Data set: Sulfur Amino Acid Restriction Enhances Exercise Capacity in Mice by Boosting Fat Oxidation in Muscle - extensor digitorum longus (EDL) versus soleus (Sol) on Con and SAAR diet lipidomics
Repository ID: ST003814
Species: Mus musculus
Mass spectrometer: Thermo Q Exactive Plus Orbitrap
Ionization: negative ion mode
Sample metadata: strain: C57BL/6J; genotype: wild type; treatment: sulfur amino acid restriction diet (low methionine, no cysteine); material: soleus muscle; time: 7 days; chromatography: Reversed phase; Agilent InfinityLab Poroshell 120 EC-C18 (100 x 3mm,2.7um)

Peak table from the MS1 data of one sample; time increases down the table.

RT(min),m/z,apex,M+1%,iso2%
9.70,451.252,8.5e5,31,-
9.70,979.614,6.8e5,85,-
9.70,487.181,4.2e5,-,-
9.70,453.212,4.1e5,-,-
9.70,765.640,4.1e5,73,-
9.70,427.307,4.0e5,-,-
9.70,810.492,3.7e5,-,-
9.70,498.140,3.4e5,-,-
9.70,449.192,3.2e5,-,-
9.70,826.488,3.2e5,71,-
9.70,665.398,3.2e5,-,-
9.70,544.421,3.0e5,-,-
9.70,517.330,2.3e5,-,-
9.70,442.088,2.2e5,-,-
9.70,488.098,2.2e5,-,-
9.70,495.258,2.2e5,-,-
9.70,491.098,2.2e5,-,-
9.70,385.275,2.0e5,-,-
9.70,746.357,1.9e5,-,-
9.70,528.390,1.8e5,-,-
9.70,489.097,1.8e5,-,-
9.70,632.394,1.6e5,-,-
9.73,469.353,4.0e5,-,-
9.73,870.513,3.5e5,56,-
9.73,834.463,3.4e5,-,-
9.73,493.298,2.8e5,-,-
9.73,351.290,2.7e5,-,-
9.73,418.275,1.9e5,-,-
9.73,313.749,1.6e5,-,-
9.73,512.440,1.5e5,-,-
9.75,611.469,1.3e6,35,-
9.75,481.426,9.2e5,35,-
9.75,633.450,8.8e5,45,-
9.75,731.426,6.4e5,-,-
9.75,478.052,5.4e5,-,-
9.75,389.290,4.6e5,27,-
9.75,771.469,4.5e5,69,-
9.75,298.193,2.8e5,-,-
9.75,387.291,2.3e5,-,-
9.75,388.285,2.1e5,-,-
9.75,557.479,1.9e5,-,-
9.75,295.228,1.6e5,-,-
9.75,507.441,1.5e5,-,-
9.75,345.243,1.5e5,-,-
9.77,563.409,1.1e6,36,-
9.77,289.217,1.1e6,23,-
9.77,685.396,5.2e5,49,-
9.77,477.224,5.0e5,-,-
9.77,379.247,3.4e5,-,-
9.77,458.085,2.9e5,-,-
9.77,460.082,2.6e5,-,-
9.77,477.394,2.5e5,-,-
9.77,645.412,1.7e5,-,-
9.77,333.220,1.7e5,-,-
9.80,275.202,6.0e5,-,-
9.80,449.327,2.6e5,-,-
9.80,927.813,2.2e5,-,-
9.80,586.432,1.9e5,-,-
9.80,466.330,1.6e5,-,-
9.80,455.410,1.4e5,-,-
9.80,584.454,1.4e5,-,-
9.82,464.314,1.4e6,25,-
9.82,314.047,4.8e5,-,-
9.82,701.391,4.4e5,-,-
9.82,337.237,1.8e5,-,-
9.82,467.279,1.7e5,-,-
9.82,273.135,1.6e5,-,-
9.84,227.312,7.3e5,-,-
9.84,719.427,2.8e5,58,-
9.84,553.227,2.7e5,-,-
9.84,740.306,2.0e5,-,-
9.84,583.458,1.7e5,-,-
9.84,269.191,1.7e5,-,-
9.84,495.369,1.6e5,-,-
9.84,221.889,1.4e5,-,-
9.87,760.585,6.3e5,53,-
9.87,669.510,4.6e5,-,-
9.87,643.458,4.2e5,-,-
9.87,415.307,4.2e5,44,-
9.87,973.628,3.1e5,60,-
9.87,732.431,2.6e5,-,-
9.87,500.136,2.5e5,-,-
9.87,623.409,2.2e5,-,-
9.87,661.423,2.1e5,-,-
9.87,742.304,1.8e5,-,-
9.87,579.441,1.7e5,-,-
9.87,407.353,1.7e5,-,-
9.87,312.687,1.6e5,-,-
9.87,425.231,1.5e5,-,-
9.87,257.139,1.4e5,-,-
9.89,301.379,8.3e5,-,-
9.89,301.389,7.8e5,-,-
9.89,534.070,6.1e5,24,53
9.89,757.610,4.7e5,43,-
9.89,733.566,4.7e5,60,-
9.89,852.503,4.1e5,55,-
9.89,591.442,3.9e5,51,-
9.89,391.230,3.5e5,-,-
9.89,453.212,3.5e5,-,-
9.89,569.458,3.2e5,-,-
9.89,687.411,2.7e5,-,-
9.89,656.394,2.6e5,-,-
9.89,523.437,2.4e5,-,-
9.89,431.316,2.2e5,-,-
9.89,507.311,2.0e5,-,-
9.89,478.227,1.7e5,-,-
9.89,413.327,1.6e5,-,-
9.89,367.228,1.5e5,-,-
9.91,350.176,5.8e5,-,-
9.91,439.379,4.7e5,34,-
9.91,383.317,3.7e5,-,-
9.91,302.051,3.0e5,-,-
9.91,373.275,2.2e5,-,-
9.91,657.510,2.1e5,-,-
9.91,553.483,2.0e5,-,-
9.91,960.548,1.4e5,-,-
9.93,620.385,2.9e5,-,-
9.93,375.290,2.2e5,-,-
9.93,631.458,2.0e5,-,-
9.96,993.859,1.0e6,73,30
9.96,647.405,4.5e5,-,-
9.96,864.561,3.2e5,55,-
9.96,848.566,2.5e5,61,-
9.96,670.409,1.8e5,-,-
9.96,441.212,1.5e5,-,-
9.98,409.369,1.1e6,28,-
9.98,584.408,9.0e5,49,34
9.98,725.641,4.9e5,42,-
9.98,386.195,3.8e5,35,-
9.98,491.410,3.3e5,-,-
9.98,793.629,3.3e5,62,-
9.98,819.650,2.7e5,-,-
9.98,471.348,2.6e5,-,-
9.98,437.192,2.0e5,-,-
9.98,842.476,2.0e5,-,-
9.98,283.207,1.8e5,-,-
9.98,961.629,1.7e5,-,-
9.98,496.408,1.6e5,-,-
9.98,709.010,1.5e5,-,-
10.00,301.044,7.6e5,-,-
10.00,530.197,5.4e5,35,-
10.00,359.177,4.0e5,30,38
10.00,253.254,2.9e5,-,-
10.00,523.473,1.9e5,-,-
10.00,369.204,1.7e5,-,-
10.00,679.635,1.6e5,-,-
10.00,786.638,1.6e5,-,-
10.03,912.560,3.3e5,-,-
10.03,707.427,3.0e5,-,-
10.03,485.348,2.9e5,-,-
10.03,961.569,2.7e5,61,-
10.03,424.124,2.3e5,-,-
10.03,427.166,2.1e5,-,-
10.03,363.290,2.1e5,-,-
10.03,623.466,1.8e5,-,-
10.03,426.121,1.5e5,-,-
10.03,255.197,1.5e5,-,-
10.05,393.337,8.6e5,29,-
10.05,683.595,4.9e5,46,-
10.05,465.223,4.9e5,26,-
10.05,659.550,4.5e5,50,36
10.05,686.569,4.0e5,61,-
10.05,385.169,3.6e5,-,-
10.05,531.346,3.1e5,-,-
10.05,999.870,3.0e5,-,-
10.05,811.587,2.1e5,-,-
10.05,512.440,1.8e5,-,-
10.05,522.070,1.7e5,-,-
10.05,949.630,1.6e5,-,-
10.05,475.181,1.5e5,-,-
10.07,699.600,8.7e5,47,21
10.07,831.555,5.3e5,61,-
10.07,758.968,3.9e5,56,-
10.07,965.759,3.8e5,64,-
10.07,481.298,2.9e5,-,-
10.07,507.442,2.8e5,-,-
10.07,464.056,2.6e5,-,-
10.07,789.636,2.4e5,-,-
10.07,239.121,2.3e5,-,-
10.07,291.989,2.3e5,-,-
10.07,337.194,2.1e5,-,-
10.07,379.229,2.1e5,-,-
10.07,577.425,1.9e5,-,-
10.07,365.306,1.8e5,-,-
10.07,688.417,1.8e5,-,-
10.07,817.540,1.7e5,46,-
10.07,790.606,1.7e5,-,-
10.07,625.505,1.6e5,-,-
10.07,354.309,1.5e5,-,-
10.10,397.205,8.4e5,27,-
10.10,841.627,7.7e5,48,21
10.10,479.410,5.6e5,35,-
10.10,439.252,5.0e5,30,-
10.10,404.296,4.0e5,-,-
10.10,497.421,3.7e5,35,-
10.10,760.305,3.6e5,47,-
10.10,860.447,3.0e5,63,108
10.10,763.284,2.7e5,57,-
10.10,791.613,2.6e5,-,-
10.10,462.059,2.4e5,-,-
